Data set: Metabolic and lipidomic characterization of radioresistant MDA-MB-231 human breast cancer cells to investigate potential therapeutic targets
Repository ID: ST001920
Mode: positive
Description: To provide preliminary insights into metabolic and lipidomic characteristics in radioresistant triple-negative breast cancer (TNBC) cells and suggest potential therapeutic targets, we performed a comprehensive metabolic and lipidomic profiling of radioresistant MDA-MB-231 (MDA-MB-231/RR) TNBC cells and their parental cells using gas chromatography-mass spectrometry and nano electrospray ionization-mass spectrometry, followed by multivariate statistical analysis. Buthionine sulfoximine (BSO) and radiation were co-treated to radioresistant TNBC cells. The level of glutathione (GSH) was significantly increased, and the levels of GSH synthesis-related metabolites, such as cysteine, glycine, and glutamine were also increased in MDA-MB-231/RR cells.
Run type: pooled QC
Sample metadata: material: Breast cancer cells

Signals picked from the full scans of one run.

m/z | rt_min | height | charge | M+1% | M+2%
749.4 | 0.43 | 1.9e4 | - | - | -
594.1 | 0.43 | 3.4e4 | - | - | -
810.5 | 0.43 | 2.8e4 | - | - | -
596.2 | 0.43 | 2.2e4 | - | - | -
533.2 | 0.43 | 1.8e4 | - | - | -
1036.0 | 0.43 | 2.4e4 | - | - | -
614.9 | 0.43 | 2.3e4 | - | - | -
1058.6 | 0.43 | 1.9e4 | - | - | -
897.5 | 0.43 | 1.8e4 | - | - | -
718.5 | 0.43 | 2.7e4 | - | - | -
835.5 | 0.43 | 1.9e4 | - | - | -
611.2 | 0.43 | 3.0e4 | - | - | -
593.3 | 0.43 | 2.7e4 | - | - | -
766.5 | 0.43 | 2.4e4 | - | - | -
822.5 | 0.43 | 2.2e4 | - | - | -
804.5 | 0.44 | 3.4e4 | - | - | -
564.0 | 0.44 | 3.3e4 | - | - | -
564.3 | 0.44 | 2.6e4 | - | - | -
721.6 | 0.44 | 2.2e4 | - | - | -
1055.7 | 0.44 | 2.1e4 | - | - | -
805.0 | 0.44 | 3.2e4 | - | - | -
748.4 | 0.44 | 2.7e4 | - | - | -
763.1 | 0.44 | 2.3e4 | - | - | -
797.4 | 0.44 | 2.3e4 | - | - | -
776.0 | 0.44 | 1.9e4 | - | - | -
1068.3 | 0.44 | 1.8e4 | - | - | -
631.2 | 0.44 | 1.8e4 | - | - | -
791.9 | 0.44 | 1.8e4 | - | - | -
816.4 | 0.44 | 2.9e4 | - | - | -
608.2 | 0.44 | 2.5e4 | - | - | -
796.8 | 0.44 | 2.4e4 | - | - | -
986.3 | 0.44 | 2.3e4 | - | - | -
812.5 | 0.44 | 2.2e4 | - | - | -
504.5 | 0.44 | 1.9e4 | - | - | -
759.6 | 0.44 | 2.9e4 | - | - | -
815.4 | 0.44 | 2.3e4 | - | - | -
685.2 | 0.44 | 2.3e4 | - | - | -
810.9 | 0.44 | 2.2e4 | - | - | -
537.2 | 0.44 | 2.2e4 | - | - | -
735.5 | 0.44 | 2.1e4 | - | - | -
609.4 | 0.45 | 3.0e4 | - | - | -
1034.8 | 0.45 | 2.6e4 | - | - | -
564.5 | 0.45 | 2.2e4 | - | - | -
607.8 | 0.45 | 2.0e4 | - | - | -
823.3 | 0.45 | 2.0e4 | - | - | -
1008.1 | 0.45 | 2.0e4 | - | - | -
640.2 | 0.45 | 1.9e4 | - | - | -
576.0 | 0.45 | 1.8e4 | - | - | -
816.7 | 0.45 | 3.5e4 | - | - | -
782.6 | 0.45 | 3.5e4 | - | - | -
768.5 | 0.45 | 3.2e4 | - | - | -
813.8 | 0.45 | 2.1e4 | - | - | -
1032.8 | 0.45 | 2.0e4 | - | - | -
827.0 | 0.45 | 1.9e4 | - | - | -
641.2 | 0.45 | 2.4e4 | - | - | -
747.4 | 0.45 | 2.2e4 | - | - | -
1033.4 | 0.45 | 2.1e4 | - | - | -
1037.3 | 0.45 | 2.0e4 | 1 | 91 | -
778.4 | 0.45 | 1.8e4 | - | - | -
904.7 | 0.45 | 2.2e4 | - | - | -
1035.2 | 0.45 | 2.0e4 | - | - | -
744.5 | 0.45 | 1.9e4 | - | - | -
685.5 | 0.45 | 1.9e4 | - | - | -
808.7 | 0.45 | 3.1e4 | - | - | -
625.2 | 0.45 | 3.0e4 | 1 | 56 | -
610.1 | 0.45 | 2.7e4 | - | - | -
783.4 | 0.45 | 2.4e4 | - | - | -
843.0 | 0.45 | 1.9e4 | - | - | -
809.4 | 0.45 | 1.9e4 | - | - | -
806.4 | 0.46 | 2.3e4 | 1 | 61 | -
598.8 | 0.46 | 2.3e4 | - | - | -
789.8 | 0.46 | 3.0e4 | 1 | 72 | -
639.1 | 0.46 | 2.5e4 | - | - | -
783.6 | 0.46 | 2.3e4 | - | - | -
811.4 | 0.46 | 2.3e4 | - | - | -
835.3 | 0.46 | 2.1e4 | - | - | -
522.4 | 0.46 | 2.0e4 | - | - | -
897.1 | 0.46 | 1.9e4 | - | - | -
627.4 | 0.46 | 1.9e4 | - | - | -
704.5 | 0.46 | 2.8e4 | - | - | -
824.9 | 0.46 | 2.8e4 | 1 | 65 | -
614.8 | 0.46 | 2.4e4 | - | - | -
532.2 | 0.46 | 3.6e4 | - | - | -
508.5 | 0.46 | 2.9e4 | - | - | -
1168.4 | 0.46 | 2.2e4 | - | - | -
825.5 | 0.46 | 2.1e4 | - | - | -
747.0 | 0.46 | 1.9e4 | - | - | -
623.1 | 0.46 | 1.9e4 | - | - | -
986.7 | 0.46 | 1.8e4 | 1 | 72 | -
585.1 | 0.46 | 2.4e4 | - | - | -
600.6 | 0.46 | 2.0e4 | - | - | -
565.3 | 0.46 | 2.0e4 | - | - | -
808.0 | 0.46 | 1.9e4 | - | - | -
816.7 | 0.47 | 3.4e4 | - | - | -
577.3 | 0.47 | 3.1e4 | - | - | -
611.6 | 0.47 | 2.9e4 | - | - | -
624.8 | 0.47 | 2.5e4 | - | - | -
1038.3 | 0.47 | 2.1e4 | - | - | -
794.4 | 0.47 | 1.9e4 | - | - | -
945.1 | 0.47 | 1.9e4 | - | - | -
1042.6 | 0.47 | 1.8e4 | 1 | 75 | -
706.5 | 0.47 | 3.5e4 | - | - | -
833.1 | 0.47 | 2.8e4 | - | - | -
795.9 | 0.47 | 2.8e4 | - | - | -
576.6 | 0.47 | 2.4e4 | - | - | -
598.8 | 0.47 | 2.0e4 | - | - | -
576.6 | 0.47 | 3.3e4 | - | - | -
627.0 | 0.47 | 2.9e4 | - | - | -
564.2 | 0.47 | 2.8e4 | - | - | -
703.7 | 0.47 | 2.3e4 | - | - | -
626.0 | 0.47 | 1.9e4 | - | - | -
762.5 | 0.47 | 3.2e4 | - | - | -
616.8 | 0.47 | 2.5e4 | - | - | -
797.1 | 0.47 | 2.4e4 | - | - | -
684.1 | 0.47 | 2.2e4 | - | - | -
806.5 | 0.47 | 1.9e4 | - | - | -
907.1 | 0.47 | 1.8e4 | - | - | -
584.6 | 0.47 | 1.8e4 | - | - | -
985.2 | 0.48 | 2.9e4 | 1 | 64 | -
776.5 | 0.48 | 1.9e4 | - | - | -
814.5 | 0.48 | 2.9e4 | - | - | -
1036.0 | 0.48 | 2.7e4 | - | - | -
826.4 | 0.48 | 2.0e4 | - | - | -
592.9 | 0.48 | 3.1e4 | - | - | -
775.1 | 0.48 | 2.7e4 | - | - | -
835.5 | 0.48 | 2.5e4 | - | - | -
612.9 | 0.48 | 2.3e4 | - | - | -
747.6 | 0.48 | 2.1e4 | - | - | -
607.5 | 0.48 | 2.1e4 | - | - | -
798.8 | 0.48 | 2.1e4 | - | - | -
638.9 | 0.48 | 2.0e4 | - | - | -
833.1 | 0.48 | 2.0e4 | - | - | -
1033.1 | 0.48 | 1.9e4 | - | - | -
566.2 | 0.48 | 1.8e4 | - | - | -
508.7 | 0.48 | 2.5e4 | - | - | -
822.4 | 0.48 | 2.5e4 | - | - | -
721.4 | 0.48 | 2.3e4 | - | - | -
742.5 | 0.48 | 1.8e4 | - | - | -
820.0 | 0.48 | 3.7e4 | 1 | 81 | -
759.9 | 0.48 | 3.7e4 | - | - | -
734.5 | 0.48 | 3.5e4 | - | - | -
610.3 | 0.48 | 3.1e4 | - | - | -
562.8 | 0.49 | 3.1e4 | - | - | -
1008.5 | 0.49 | 2.2e4 | - | - | -
944.0 | 0.49 | 2.2e4 | - | - | -
687.2 | 0.49 | 2.1e4 | - | - | -
744.4 | 0.49 | 2.0e4 | - | - | -
825.6 | 0.49 | 2.0e4 | - | - | -
480.6 | 0.49 | 1.9e4 | - | - | -
1015.5 | 0.49 | 1.9e4 | - | - | -
1009.9 | 0.49 | 3.3e4 | - | - | -
748.5 | 0.49 | 2.3e4 | - | - | -
625.7 | 0.49 | 1.9e4 | - | - | -
769.3 | 0.49 | 1.9e4 | - | - | -
784.5 | 0.49 | 3.3e4 | - | - | -
1038.5 | 0.49 | 2.5e4 | 1 | 66 | -
1033.8 | 0.49 | 2.1e4 | - | - | -
590.7 | 0.49 | 2.0e4 | - | - | -
657.0 | 0.49 | 1.9e4 | - | - | -
722.3 | 0.49 | 1.8e4 | - | - | -
790.6 | 0.49 | 1.8e4 | - | - | -
1013.8 | 0.49 | 3.4e4 | - | - | -
774.7 | 0.49 | 3.1e4 | - | - | -
814.8 | 0.49 | 2.8e4 | - | - | -
1028.5 | 0.49 | 2.1e4 | - | - | -
600.9 | 0.49 | 2.0e4 | - | - | -
987.3 | 0.49 | 2.0e4 | - | - | -
773.9 | 0.49 | 2.0e4 | - | - | -
610.8 | 0.49 | 3.6e4 | - | - | -
985.3 | 0.49 | 3.0e4 | 1 | 62 | -
800.0 | 0.49 | 2.9e4 | - | - | -
1042.0 | 0.49 | 1.9e4 | - | - | -
609.2 | 0.50 | 2.9e4 | - | - | -
815.6 | 0.50 | 2.4e4 | - | - | -
824.5 | 0.50 | 2.2e4 | - | - | -
811.5 | 0.50 | 2.2e4 | - | - | -
828.0 | 0.50 | 2.0e4 | 1 | 65 | -
565.3 | 0.50 | 1.9e4 | - | - | -
796.2 | 0.50 | 1.8e4 | - | - | -
768.5 | 0.50 | 2.6e4 | - | - | -
825.0 | 0.50 | 2.0e4 | - | - | -
719.5 | 0.50 | 1.9e4 | - | - | -
762.8 | 0.50 | 2.5e4 | - | - | -
508.6 | 0.50 | 2.4e4 | - | - | -
718.7 | 0.50 | 2.3e4 | - | - | -
686.0 | 0.50 | 2.2e4 | - | - | -
687.3 | 0.50 | 2.0e4 | - | - | -
821.9 | 0.50 | 2.0e4 | - | - | -
984.6 | 0.50 | 1.9e4 | - | - | -
627.4 | 0.50 | 1.8e4 | - | - | -
782.6 | 0.50 | 3.5e4 | - | - | -
774.6 | 0.50 | 3.3e4 | - | - | -
733.5 | 0.50 | 3.2e4 | - | - | -
592.8 | 0.50 | 2.9e4 | - | - | -
822.7 | 0.50 | 2.8e4 | - | - | -
1037.8 | 0.50 | 2.4e4 | - | - | -
730.6 | 0.50 | 2.2e4 | - | - | -
896.5 | 0.50 | 2.2e4 | - | - | -
629.1 | 0.50 | 2.0e4 | - | - | -
813.5 | 0.50 | 1.8e4 | - | - | -
718.5 | 0.50 | 3.7e4 | - | - | -
579.1 | 0.50 | 2.8e4 | - | - | -
532.3 | 0.51 | 3.4e4 | - | - | -
831.3 | 0.51 | 2.0e4 | - | - | -
799.0 | 0.51 | 2.6e4 | - | - | -
775.3 | 0.51 | 2.5e4 | - | - | -
730.5 | 0.51 | 2.0e4 | 1 | 56 | -
671.9 | 0.51 | 1.9e4 | - | - | -
596.8 | 0.51 | 1.8e4 | - | - | -
523.0 | 0.51 | 1.8e4 | - | - | -
795.4 | 0.51 | 1.8e4 | - | - | -
624.5 | 0.51 | 2.4e4 | - | - | -
834.9 | 0.51 | 2.4e4 | - | - | -
778.2 | 0.51 | 2.1e4 | - | - | -
706.3 | 0.51 | 1.9e4 | - | - | -
639.3 | 0.51 | 1.9e4 | - | - | -
485.1 | 0.51 | 1.8e4 | - | - | -
837.7 | 0.51 | 1.8e4 | - | - | -
1014.5 | 0.51 | 3.2e4 | - | - | -
590.9 | 0.51 | 2.0e4 | - | - | -
831.4 | 0.51 | 2.0e4 | - | - | -
1043.5 | 0.51 | 1.9e4 | - | - | -
592.5 | 0.51 | 3.4e4 | - | - | -
986.4 | 0.51 | 2.6e4 | - | - | -
748.5 | 0.51 | 2.4e4 | - | - | -
687.3 | 0.51 | 2.1e4 | - | - | -
616.4 | 0.51 | 2.0e4 | - | - | -
792.9 | 0.51 | 1.9e4 | - | - | -
837.2 | 0.51 | 1.9e4 | - | - | -
783.6 | 0.52 | 2.9e4 | - | - | -
895.2 | 0.52 | 2.8e4 | - | - | -
590.5 | 0.52 | 1.9e4 | - | - | -
565.0 | 0.52 | 1.8e4 | - | - | -
616.9 | 0.52 | 1.8e4 | - | - | -
785.7 | 0.52 | 3.8e4 | - | - | -
772.7 | 0.52 | 2.3e4 | - | - | -
615.2 | 0.52 | 2.0e4 | - | - | -
815.0 | 0.52 | 2.9e4 | - | - | -
640.2 | 0.52 | 2.5e4 | - | - | -
777.2 | 0.52 | 1.9e4 | - | - | -
984.7 | 0.52 | 1.9e4 | - | - | -
688.6 | 0.52 | 1.8e4 | - | - | -
1044.4 | 0.52 | 3.1e4 | 1 | 34 | -
610.0 | 0.52 | 3.0e4 | - | - | -
810.2 | 0.52 | 2.3e4 | - | - | -
830.9 | 0.52 | 2.2e4 | - | - | -
836.3 | 0.52 | 2.0e4 | - | - | -
895.6 | 0.52 | 3.6e4 | - | - | -
594.2 | 0.52 | 3.3e4 | - | - | -
508.6 | 0.52 | 3.2e4 | - | - | -
706.6 | 0.52 | 2.7e4 | - | - | -
608.2 | 0.52 | 2.6e4 | - | - | -
593.3 | 0.52 | 2.5e4 | - | - | -
704.6 | 0.52 | 2.4e4 | - | - | -
1036.9 | 0.52 | 2.2e4 | 1 | 82 | -
585.1 | 0.52 | 2.2e4 | - | - | -
632.9 | 0.52 | 2.2e4 | - | - | -
579.9 | 0.52 | 2.1e4 | - | - | -
1033.3 | 0.52 | 2.0e4 | - | - | -
833.8 | 0.53 | 3.2e4 | - | - | -
579.4 | 0.53 | 2.3e4 | - | - | -
1168.4 | 0.53 | 2.0e4 | - | - | -
763.6 | 0.53 | 1.8e4 | - | - | -
810.5 | 0.53 | 3.0e4 | - | - | -
759.6 | 0.53 | 2.4e4 | - | - | -
627.2 | 0.53 | 2.3e4 | - | - | -
798.2 | 0.53 | 2.1e4 | - | - | -
607.0 | 0.53 | 2.1e4 | - | - | -
748.6 | 0.53 | 2.0e4 | - | - | -
842.9 | 0.53 | 2.2e4 | - | - | -
823.2 | 0.53 | 2.7e4 | - | - | -
1036.6 | 0.53 | 2.6e4 | - | - | -
759.4 | 0.53 | 3.2e4 | - | - | -
896.3 | 0.53 | 2.8e4 | - | - | -
1041.4 | 0.53 | 2.2e4 | 1 | 69 | -
537.3 | 0.53 | 2.2e4 | - | - | -
629.1 | 0.53 | 1.8e4 | - | - | -
762.8 | 0.54 | 2.7e4 | - | - | -
1036.3 | 0.54 | 2.6e4 | - | - | -
834.4 | 0.54 | 2.5e4 | - | - | -
564.3 | 0.54 | 2.4e4 | - | - | -
614.6 | 0.54 | 2.2e4 | - | - | -
1082.5 | 0.54 | 1.9e4 | - | - | -
1105.2 | 0.54 | 1.9e4 | - | - | -
596.8 | 0.54 | 1.9e4 | - | - | -
896.3 | 0.54 | 2.4e4 | - | - | -
734.7 | 0.54 | 2.4e4 | - | - | -
592.1 | 0.54 | 2.4e4 | - | - | -
1043.0 | 0.54 | 2.2e4 | - | - | -
622.9 | 0.54 | 2.0e4 | - | - | -
1028.1 | 0.54 | 1.9e4 | - | - | -
1034.9 | 0.54 | 2.6e4 | - | - | -
824.4 | 0.54 | 2.2e4 | - | - | -
627.4 | 0.54 | 2.0e4 | - | - | -
1071.3 | 0.54 | 2.0e4 | 1 | 96 | -
606.8 | 0.54 | 1.9e4 | - | - | -
746.6 | 0.54 | 3.4e4 | - | - | -
720.9 | 0.54 | 2.8e4 | - | - | -
808.6 | 0.54 | 2.4e4 | - | - | -
817.6 | 0.54 | 2.4e4 | - | - | -
831.6 | 0.54 | 2.2e4 | - | - | -
1168.7 | 0.54 | 1.8e4 | - | - | -
616.8 | 0.54 | 2.0e4 | - | - | -
759.7 | 0.55 | 3.7e4 | - | - | -
783.7 | 0.55 | 2.9e4 | - | - | -
1168.3 | 0.55 | 2.4e4 | - | - | -
794.5 | 0.55 | 2.2e4 | - | - | -
1069.4 | 0.55 | 1.9e4 | - | - | -
721.4 | 0.55 | 3.1e4 | - | - | -
576.7 | 0.55 | 2.6e4 | - | - | -
1036.2 | 0.55 | 2.6e4 | - | - | -
735.6 | 0.55 | 2.5e4 | - | - | -
768.4 | 0.55 | 2.4e4 | - | - | -
986.5 | 0.55 | 2.2e4 | - | - | -
684.1 | 0.55 | 2.2e4 | - | - | -
776.3 | 0.55 | 2.1e4 | 1 | 75 | -
774.1 | 0.55 | 1.9e4 | - | - | -
805.1 | 0.55 | 3.1e4 | - | - | -
630.9 | 0.55 | 2.7e4 | - | - | -
748.4 | 0.55 | 2.7e4 | - | - | -
508.8 | 0.55 | 2.5e4 | - | - | -
807.4 | 0.55 | 2.4e4 | - | - | -
782.5 | 0.55 | 3.3e4 | - | - | -
1037.4 | 0.55 | 3.2e4 | 1 | 62 | -
575.8 | 0.55 | 2.5e4 | - | - | -
562.6 | 0.55 | 2.3e4 | - | - | -
792.3 | 0.55 | 2.2e4 | - | - | -
799.3 | 0.55 | 2.0e4 | - | - | -
591.0 | 0.55 | 1.9e4 | - | - | -
840.2 | 0.55 | 1.8e4 | - | - | -
762.5 | 0.56 | 3.1e4 | 1 | 70 | -
718.3 | 0.56 | 2.5e4 | - | - | -
790.5 | 0.56 | 2.4e4 | - | - | -
792.5 | 0.56 | 2.0e4 | - | - | -
622.8 | 0.56 | 1.9e4 | - | - | -
608.6 | 0.56 | 3.6e4 | - | - | -
592.6 | 0.56 | 3.6e4 | - | - | -
813.7 | 0.56 | 2.1e4 | - | - | -
616.1 | 0.56 | 2.1e4 | - | - | -
613.3 | 0.56 | 1.9e4 | - | - | -
522.6 | 0.56 | 1.9e4 | - | - | -
797.6 | 0.56 | 1.8e4 | - | - | -
668.0 | 0.56 | 1.8e4 | - | - | -
733.6 | 0.56 | 3.7e4 | - | - | -
1044.1 | 0.56 | 2.3e4 | - | - | -
769.4 | 0.56 | 2.1e4 | - | - | -
745.4 | 0.56 | 1.9e4 | - | - | -
750.3 | 0.56 | 1.8e4 | - | - | -
777.0 | 0.56 | 1.8e4 | - | - | -
799.6 | 0.56 | 2.8e4 | - | - | -
832.1 | 0.56 | 2.3e4 | - | - | -
614.1 | 0.56 | 2.1e4 | - | - | -
812.5 | 0.56 | 2.1e4 | - | - | -
703.7 | 0.56 | 2.3e4 | - | - | -
640.9 | 0.56 | 2.1e4 | - | - | -
824.6 | 0.56 | 2.1e4 | - | - | -
759.3 | 0.57 | 3.2e4 | - | - | -
766.2 | 0.57 | 2.1e4 | - | - | -
610.2 | 0.57 | 3.4e4 | - | - | -
614.9 | 0.57 | 2.8e4 | - | - | -
758.0 | 0.57 | 2.7e4 | - | - | -
577.1 | 0.57 | 2.6e4 | - | - | -
584.8 | 0.57 | 2.2e4 | - | - | -
628.9 | 0.57 | 1.9e4 | - | - | -
790.2 | 0.57 | 2.5e4 | - | - | -
811.5 | 0.57 | 2.3e4 | - | - | -
780.3 | 0.57 | 2.0e4 | - | - | -
627.7 | 0.57 | 1.8e4 | - | - | -
799.8 | 0.57 | 3.0e4 | - | - | -
564.2 | 0.57 | 3.0e4 | - | - | -
576.7 | 0.57 | 2.9e4 | - | - | -
832.9 | 0.57 | 2.6e4 | - | - | -
1034.6 | 0.57 | 2.6e4 | - | - | -
824.7 | 0.57 | 2.5e4 | - | - | -
633.2 | 0.57 | 2.1e4 | - | - | -
535.2 | 0.57 | 1.9e4 | - | - | -
612.0 | 0.57 | 3.1e4 | - | - | -
1008.7 | 0.57 | 2.7e4 | - | - | -
768.6 | 0.57 | 2.4e4 | - | - | -
623.0 | 0.57 | 2.2e4 | - | - | -
704.4 | 0.57 | 2.2e4 | - | - | -
480.6 | 0.57 | 2.1e4 | - | - | -
564.9 | 0.57 | 2.0e4 | - | - | -
617.1 | 0.57 | 2.0e4 | - | - | -
1044.4 | 0.57 | 1.9e4 | 1 | 79 | -
594.5 | 0.58 | 3.4e4 | - | - | -
614.9 | 0.58 | 2.8e4 | - | - | -
702.4 | 0.58 | 1.8e4 | - | - | -
706.5 | 0.58 | 3.1e4 | - | - | -
782.9 | 0.58 | 2.3e4 | - | - | -
1037.8 | 0.58 | 2.1e4 | - | - | -
835.0 | 0.58 | 2.1e4 | - | - | -
592.8 | 0.58 | 3.0e4 | - | - | -
578.0 | 0.58 | 2.7e4 | - | - | -
808.5 | 0.58 | 2.4e4 | - | - | -
580.9 | 0.58 | 2.1e4 | - | - | -
763.3 | 0.58 | 1.8e4 | - | - | -
746.5 | 0.58 | 3.0e4 | 1 | 65 | -
720.0 | 0.58 | 2.7e4 | - | - | -
626.1 | 0.58 | 2.4e4 | - | - | -
